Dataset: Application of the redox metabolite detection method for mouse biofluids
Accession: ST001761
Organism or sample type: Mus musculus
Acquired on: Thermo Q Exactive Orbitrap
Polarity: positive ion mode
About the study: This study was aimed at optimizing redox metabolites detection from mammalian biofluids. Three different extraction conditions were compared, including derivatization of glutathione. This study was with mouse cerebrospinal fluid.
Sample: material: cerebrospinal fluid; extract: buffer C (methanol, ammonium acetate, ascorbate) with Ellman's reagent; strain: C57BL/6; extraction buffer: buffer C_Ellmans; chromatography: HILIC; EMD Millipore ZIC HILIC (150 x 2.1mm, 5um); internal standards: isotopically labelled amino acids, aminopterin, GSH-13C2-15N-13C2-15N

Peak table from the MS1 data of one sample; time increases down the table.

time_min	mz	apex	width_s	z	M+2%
18.84	260.912	2.7e4	62	-	-
18.84	121.101	2.2e4	30	-	-
18.84	218.895	2.0e4	14	-	-
18.87	139.050	5.1e4	15	-	-
18.87	74.114	2.0e4	23	-	-
18.87	200.201	1.8e4	18	-	-
18.89	340.915	2.2e4	18	-	-
18.89	127.123	2.2e4	36	-	-
18.89	213.215	2.1e4	29	-	-
18.92	219.983	6.8e4	139	-	-
18.97	298.922	2.7e4	33	-	-
18.97	277.179	2.1e4	15	-	-
18.97	142.948	2.0e4	32	-	-
18.99	482.405	2.8e4	30	-	-
18.99	139.087	2.6e4	41	-	-
18.99	250.891	2.5e4	27	-	-
18.99	164.930	2.4e4	14	-	-
18.99	226.097	1.9e4	41	-	-
18.99	251.070	1.9e4	17	-	-
19.02	214.032	5.6e4	44	-	-
19.02	284.920	3.6e4	14	-	-
19.02	163.071	2.7e4	23	-	-
19.02	154.134	2.2e4	54	-	-
19.02	198.962	2.1e4	45	-	-
19.02	199.133	2.1e4	9	-	-
19.02	403.305	2.1e4	26	-	-
19.04	362.897	6.9e4	48	-	-
19.04	400.856	3.2e4	57	-	-
19.04	240.930	2.9e4	17	-	-
19.04	183.138	2.1e4	36	-	-
19.07	308.885	1.1e5	18	-	-
19.07	218.949	1.1e5	48	-	-
19.07	268.893	7.9e4	29	-	-
19.07	242.914	6.0e4	15	-	-
19.07	139.050	6.0e4	47	-	-
19.07	358.879	4.5e4	12	-	-
19.07	202.068	3.9e4	69	-	-
19.07	322.879	3.1e4	17	-	-
19.07	457.157	3.0e4	63	-	-
19.07	300.897	2.8e4	74	-	-
19.07	196.105	2.6e4	72	-	-
19.07	197.153	2.4e4	48	-	-
19.07	388.851	2.3e4	15	-	-
19.07	181.122	2.0e4	86	-	-
19.09	226.936	8.7e4	20	-	-
19.09	292.908	8.4e4	15	-	-
19.09	374.857	7.9e4	17	-	-
19.09	414.849	7.5e4	15	-	-
19.09	546.793	4.9e4	21	-	-
19.09	306.902	3.2e4	8	-	-
19.09	346.894	2.7e4	12	-	-
19.09	118.050	2.7e4	232	-	-
19.09	154.122	2.2e4	9	-	-
19.09	480.821	2.2e4	12	-	-
19.09	150.091	2.0e4	15	-	-
19.09	177.112	1.9e4	12	-	-
19.09	145.019	1.9e4	15	-	-
19.09	356.855	1.9e4	8	-	-
19.12	652.757	4.2e4	15	-	-
19.12	398.872	3.9e4	15	-	-
19.12	290.884	3.0e4	14	-	-
19.12	332.900	3.0e4	21	-	-
19.12	676.770	2.5e4	12	-	-
19.14	286.928	1.0e5	54	-	-
19.14	378.877	4.6e4	110	-	-
19.14	454.842	4.4e4	17	-	-
19.14	586.785	4.3e4	14	-	-
19.14	464.843	3.7e4	15	-	-
19.14	692.748	2.9e4	14	-	-
19.14	332.161	2.7e4	12	-	-
19.14	118.123	1.9e4	20	-	-
19.17	418.871	4.3e4	66	-	-
19.17	656.776	2.3e4	9	-	-
19.17	247.226	1.9e4	30	-	-
19.19	250.050	9.4e4	18	-	-
19.19	557.246	6.3e4	107	1	-
19.19	352.899	3.6e4	71	-	-
19.19	444.851	3.2e4	68	-	-
19.19	570.807	2.6e4	15	-	-
19.22	584.798	6.0e4	14	-	-
19.22	531.815	5.6e4	26	-	-
19.22	637.779	4.1e4	20	-	-
19.22	498.830	3.9e4	17	-	-
19.22	690.761	2.6e4	15	-	-
19.22	169.086	2.6e4	91	-	-
19.22	774.742	2.0e4	14	-	-
19.24	590.806	3.3e4	14	-	-
19.24	647.779	3.0e4	12	-	-
19.24	123.080	2.4e4	35	-	-
19.24	895.783	2.0e4	11	-	-
19.29	626.788	4.9e4	12	-	-
19.29	604.794	3.5e4	18	-	-
19.29	912.692	2.9e4	56	-	-
19.29	919.737	2.5e4	17	-	-
19.32	256.058	3.6e4	48	-	-
19.32	731.759	3.4e4	12	-	-
19.32	111.117	1.9e4	14	-	-
19.34	117.102	3.1e4	24	-	-
19.34	141.066	2.6e4	15	-	-
19.34	208.191	2.2e4	26	-	-
19.34	152.071	2.1e4	15	-	-
19.34	185.117	2.0e4	9	-	-
19.37	98.984	4.5e4	56	-	-
19.37	187.180	2.7e4	115	-	-
19.37	445.119	2.5e4	42	-	-
19.42	128.945	7.5e4	47	-	-
19.42	753.745	4.6e4	45	-	-
19.42	317.191	3.3e4	53	-	-
19.44	833.784	8.5e4	42	-	-
19.44	700.764	4.9e4	50	-	-
19.44	859.709	4.6e4	54	-	-
19.44	312.907	4.0e4	68	-	-
19.44	229.141	3.6e4	32	-	-
19.47	477.846	4.1e4	42	-	-
19.49	731.756	4.8e4	12	-	-
19.49	332.005	3.0e4	35	-	-
19.49	188.129	2.2e4	62	-	-
19.49	615.311	1.8e4	8	-	-
19.52	603.819	8.1e4	48	-	-
19.52	678.768	7.8e4	51	-	-
19.52	519.823	5.5e4	6	-	-
19.52	252.025	4.2e4	38	-	-
19.52	526.830	4.0e4	53	-	-
19.52	542.320	3.4e4	36	-	-
19.54	213.146	6.1e4	33	-	-
19.54	572.804	4.1e4	38	-	-
19.54	930.728	2.9e4	27	-	-
19.54	845.274	2.8e4	18	-	-
19.54	215.164	2.1e4	11	-	-
19.54	761.793	1.9e4	12	-	-
19.57	166.975	8.2e4	48	-	-
19.57	234.905	7.8e4	33	-	-
19.57	274.935	5.9e4	35	-	-
19.57	837.727	5.7e4	29	-	-
19.57	864.783	5.0e4	50	-	-
19.57	274.897	4.4e4	26	-	-
19.57	128.936	4.0e4	30	-	-
19.57	348.989	3.4e4	24	-	-
19.57	299.182	3.2e4	27	-	-
19.57	297.921	3.1e4	24	-	-
19.57	127.075	3.1e4	173	-	-
19.57	206.067	2.8e4	231	-	-
19.57	123.080	2.8e4	9	-	-
19.57	509.849	2.7e4	12	-	-
19.57	79.021	2.7e4	24	-	-
19.57	118.068	2.6e4	127	-	-
19.57	248.930	2.4e4	24	-	-
19.57	203.955	2.2e4	9	-	-
19.57	803.284	2.0e4	14	-	-
19.59	128.992	1.1e5	35	-	-
19.59	128.914	1.1e5	29	-	-
19.59	844.773	1.1e5	36	-	-
19.59	822.792	1.0e5	42	-	-
19.59	716.828	1.0e5	27	-	-
19.59	707.810	9.5e4	45	-	-
19.59	886.764	9.4e4	15	-	-
19.59	634.819	8.9e4	47	-	-
19.59	550.837	8.4e4	35	-	-
19.59	802.783	8.2e4	36	-	-
19.59	709.782	7.9e4	48	-	-
19.59	875.774	7.2e4	30	-	-
19.59	601.846	5.8e4	17	-	-
19.59	413.859	5.7e4	33	-	-
19.59	170.950	5.4e4	27	-	-
19.59	773.754	5.1e4	42	-	-
19.59	261.130	4.8e4	50	-	-
19.59	261.120	4.7e4	48	-	-
19.59	659.776	4.5e4	47	-	-
19.59	950.736	4.4e4	44	-	-
19.59	674.836	3.8e4	12	-	-
19.59	853.791	3.4e4	41	-	-
19.59	655.830	3.2e4	17	-	-
19.59	464.143	3.0e4	148	-	-
19.59	814.274	2.5e4	15	-	-
19.59	571.849	2.3e4	21	-	-
19.59	272.914	2.0e4	21	-	-
19.62	625.786	1.2e5	48	-	-
19.62	581.837	1.2e5	9	-	-
19.62	667.792	1.1e5	29	-	-
19.62	906.775	1.1e5	32	-	-
19.62	928.757	8.8e4	29	-	-
19.62	870.701	8.7e4	33	-	-
19.62	815.747	8.4e4	50	-	-
19.62	751.773	7.8e4	24	-	-
19.62	612.837	6.9e4	35	-	-
19.62	780.801	6.6e4	41	-	-
19.62	435.855	6.4e4	27	-	-
19.62	800.810	6.1e4	30	-	-
19.62	866.723	5.7e4	36	-	-
19.62	908.746	4.4e4	21	-	-
19.62	378.904	4.1e4	69	-	-
19.62	806.728	3.8e4	47	-	-
19.62	441.296	3.6e4	33	-	-
19.62	923.683	3.3e4	41	-	-
19.62	142.967	3.1e4	30	-	-
19.62	901.700	3.0e4	24	-	-
19.62	610.863	2.5e4	18	-	-
19.64	632.846	1.2e5	27	-	-
19.64	687.801	1.1e5	30	-	-
19.64	656.802	1.1e5	32	-	-
19.64	718.802	1.0e5	24	-	-
19.64	217.104	9.4e4	54	-	-
19.64	623.828	8.8e4	39	-	-
19.64	484.895	8.7e4	36	-	-
19.64	771.783	8.7e4	51	-	-
19.64	791.792	7.5e4	38	-	-
19.64	539.846	6.9e4	29	-	-
19.64	932.702	6.5e4	50	-	-
19.64	954.683	6.4e4	51	-	-
19.64	769.809	6.2e4	21	-	-
19.64	358.917	5.5e4	27	-	-
19.64	795.737	5.4e4	24	-	-
19.64	497.855	4.9e4	23	-	-
19.64	685.828	4.8e4	35	-	-
19.64	689.772	4.8e4	50	-	-
19.64	822.740	4.6e4	33	-	-
19.64	884.791	4.5e4	15	-	-
19.64	524.835	4.3e4	63	-	-
19.64	919.735	4.2e4	15	-	-
19.64	360.877	3.7e4	18	-	-
19.64	168.938	3.5e4	32	-	-
19.64	759.220	2.7e4	21	-	-
19.64	131.085	2.2e4	24	-	-
19.64	211.169	2.2e4	15	-	-
19.67	128.993	1.2e5	20	-	-
19.67	212.935	1.2e5	33	-	-
19.67	561.828	1.2e5	35	-	-
19.67	499.827	1.1e5	39	-	-
19.67	711.755	1.0e5	44	-	-
19.67	128.915	9.6e4	18	-	-
19.67	466.841	9.6e4	41	-	-
19.67	729.792	9.1e4	45	-	-
19.67	583.810	8.6e4	44	-	-
19.67	740.784	8.1e4	42	-	-
19.67	824.764	7.8e4	36	-	-
19.67	128.962	7.5e4	20	-	-
19.67	749.801	7.4e4	42	-	-
19.67	793.765	7.3e4	42	-	-
19.67	727.819	7.2e4	11	-	-
19.67	173.078	6.9e4	38	-	-
19.67	866.757	6.4e4	30	-	-
19.67	448.849	6.0e4	27	-	-
19.67	274.894	5.9e4	35	-	-
19.67	910.720	5.8e4	44	-	-
19.67	888.738	5.4e4	32	-	-
19.67	846.745	5.2e4	47	-	-
19.67	890.706	4.4e4	23	-	-
19.67	917.764	4.0e4	54	-	-
19.67	694.845	3.8e4	27	-	-
19.67	528.855	3.3e4	30	-	-
19.67	102.974	3.2e4	17	-	-
19.67	697.320	2.9e4	9	-	-
19.67	606.293	2.8e4	23	-	-
19.67	464.856	2.7e4	47	-	-
19.67	127.969	2.6e4	15	-	-
19.67	590.806	2.4e4	15	-	-
19.67	292.920	2.3e4	9	-	-
19.67	208.943	2.1e4	12	-	-
19.70	813.775	1.1e5	39	-	-
19.70	762.765	6.8e4	41	-	-
19.70	817.718	4.5e4	47	-	-
19.72	447.849	1.0e5	38	-	-
19.72	665.819	9.9e4	41	-	-
19.72	128.939	4.4e4	27	-	-
19.72	811.800	4.4e4	44	-	-
19.72	128.965	4.4e4	20	-	-
19.72	466.855	4.0e4	41	-	-
19.72	939.746	3.8e4	45	-	-
19.72	593.830	3.5e4	29	-	-
19.72	180.110	2.7e4	35	-	-
19.72	487.867	2.6e4	15	-	-
19.72	186.956	2.3e4	9	-	-
19.72	181.122	2.1e4	18	-	-
19.75	696.819	8.2e4	33	-	-
19.75	645.810	7.7e4	48	-	-
19.75	848.718	7.4e4	42	-	-
19.75	393.863	6.7e4	27	-	-
19.75	426.290	4.7e4	35	-	-
19.75	643.837	4.7e4	29	-	-
19.75	296.051	4.3e4	20	-	-
19.75	84.964	3.0e4	27	-	-
19.75	576.409	2.6e4	14	-	-
19.75	203.143	2.4e4	35	-	-
19.77	273.167	7.5e4	57	-	-
19.77	215.125	6.5e4	17	-	-
19.77	169.949	6.4e4	30	-	-
19.77	731.752	4.3e4	21	-	-
19.77	128.968	4.3e4	27	-	-
19.77	158.137	2.4e4	18	-	-
19.80	519.839	1.1e5	27	-	-
19.80	855.765	7.1e4	45	-	-
19.80	784.741	5.9e4	24	-	-
19.80	835.756	5.2e4	42	-	-
19.80	128.942	4.9e4	24	-	-
19.80	943.686	3.6e4	35	-	-
19.80	572.820	2.9e4	29	-	-
19.80	660.777	2.4e4	23	-	-
19.80	79.021	2.4e4	30	-	-
19.80	109.076	2.3e4	33	-	-
19.80	117.102	2.2e4	15	-	-
19.80	208.191	2.2e4	23	-	-
19.85	897.756	5.9e4	14	-	-
19.85	299.182	2.5e4	12	-	-
19.85	127.112	2.5e4	12	-	-
19.85	136.076	2.2e4	20	-	-
19.87	877.746	5.1e4	26	-	-
19.87	206.943	4.9e4	69	-	-
19.87	196.105	2.8e4	35	-	-
19.87	280.162	2.3e4	27	-	-
19.90	901.700	2.8e4	15	-	-
19.90	115.075	2.0e4	11	-	-
19.90	405.299	2.0e4	23	-	-
19.92	497.855	2.2e4	9	-	-
19.97	128.959	1.0e5	15	-	-
19.97	899.727	2.5e4	11	-	-
20.00	551.812	4.2e4	29	-	-
20.00	590.806	3.1e4	23	-	-
20.00	604.793	2.9e4	14	-	-
20.02	584.798	3.7e4	32	-	-
20.02	358.880	3.0e4	39	-	-
20.02	637.778	2.7e4	11	-	-
20.02	690.761	2.1e4	17	-	-
20.05	498.830	4.4e4	21	-	-
20.05	454.842	2.5e4	15	-	-
20.05	685.201	2.1e4	51	-	-
20.05	174.112	1.9e4	15	-	-
20.07	626.788	3.1e4	17	-	-
20.07	139.018	3.0e4	29	-	-
20.10	549.804	2.9e4	8	-	-
20.10	676.769	2.5e4	11	-	-
20.10	602.784	2.2e4	9	-	-
20.10	230.175	2.0e4	24	-	-
20.12	484.843	5.1e4	23	-	-
20.12	652.760	3.5e4	17	-	-
20.12	131.085	3.0e4	9	-	-
20.12	228.006	2.3e4	26	-	-
20.12	173.165	2.2e4	18	-	-
20.15	674.747	4.6e4	11	-	-
20.15	586.784	3.5e4	15	-	-
20.15	780.710	2.9e4	11	-	-
20.15	398.872	2.6e4	26	-	-
20.15	464.843	2.4e4	12	-	-
20.15	143.081	2.1e4	30	-	-
20.17	462.819	9.8e4	17	-	-
20.17	502.812	7.2e4	14	-	-
20.17	568.783	7.1e4	15	-	-
20.17	608.775	4.1e4	15	-	-
20.17	185.092	2.5e4	29	-	-
20.17	268.902	2.4e4	26	-	-
20.17	480.819	2.3e4	18	-	-
20.17	532.384	2.2e4	20	-	-
20.20	139.018	4.5e4	15	-	-
20.20	418.856	3.0e4	17	-	-
20.20	608.801	2.4e4	8	-	-
20.20	251.047	2.1e4	30	-	-
20.22	330.876	3.6e4	12	-	-
20.22	440.838	3.1e4	14	-	-
20.22	277.179	2.0e4	14	-	-
20.22	488.358	1.9e4	23	-	-
20.25	396.848	1.2e5	18	-	-
20.25	478.793	4.3e4	17	-	-
20.25	668.732	3.0e4	8	-	-
20.25	436.840	2.6e4	9	-	-
20.25	322.878	2.6e4	11	-	-
20.25	113.071	1.9e4	12	-	-
20.25	562.766	1.9e4	8	-	-
20.27	412.822	7.0e4	18	-	-
20.27	334.873	5.1e4	20	-	-
20.27	518.786	4.0e4	11	-	-
20.27	252.048	3.6e4	48	-	-
20.27	584.758	3.5e4	12	-	-
20.27	430.822	3.0e4	21	-	-
20.27	362.897	2.7e4	29	-	-
20.27	620.435	2.1e4	32	-	-
20.27	159.065	2.0e4	42	-	-
20.27	280.162	1.9e4	12	-	-
20.27	306.902	1.9e4	14	-	-
20.30	224.912	4.1e4	23	-	-
20.30	390.830	3.2e4	18	-	-
20.30	144.102	2.5e4	21	-	-
20.30	121.101	2.1e4	33	-	-
20.30	210.112	2.0e4	18	-	-
20.32	372.829	7.4e4	30	-	-
20.32	252.889	2.6e4	26	-	-
20.32	225.196	2.2e4	27	-	-
20.32	203.143	1.9e4	9	-	-
20.32	136.076	1.9e4	18	-	-
20.35	115.075	2.5e4	17	-	-
20.35	156.102	2.2e4	20	-	-
20.37	494.767	3.2e4	33	-	-
20.37	98.984	3.1e4	15	-	-
20.37	201.160	2.0e4	35	-	-
20.40	306.857	1.2e5	32	-	-
20.40	146.925	8.6e4	42	-	-
20.40	284.920	2.0e4	21	-	-
20.40	500.869	1.9e4	15	-	-
20.42	759.218	1.9e4	8	-	-
20.45	428.795	4.4e4	24	-	-
20.45	340.833	3.7e4	38	-	-
20.45	196.938	3.5e4	45	-	-
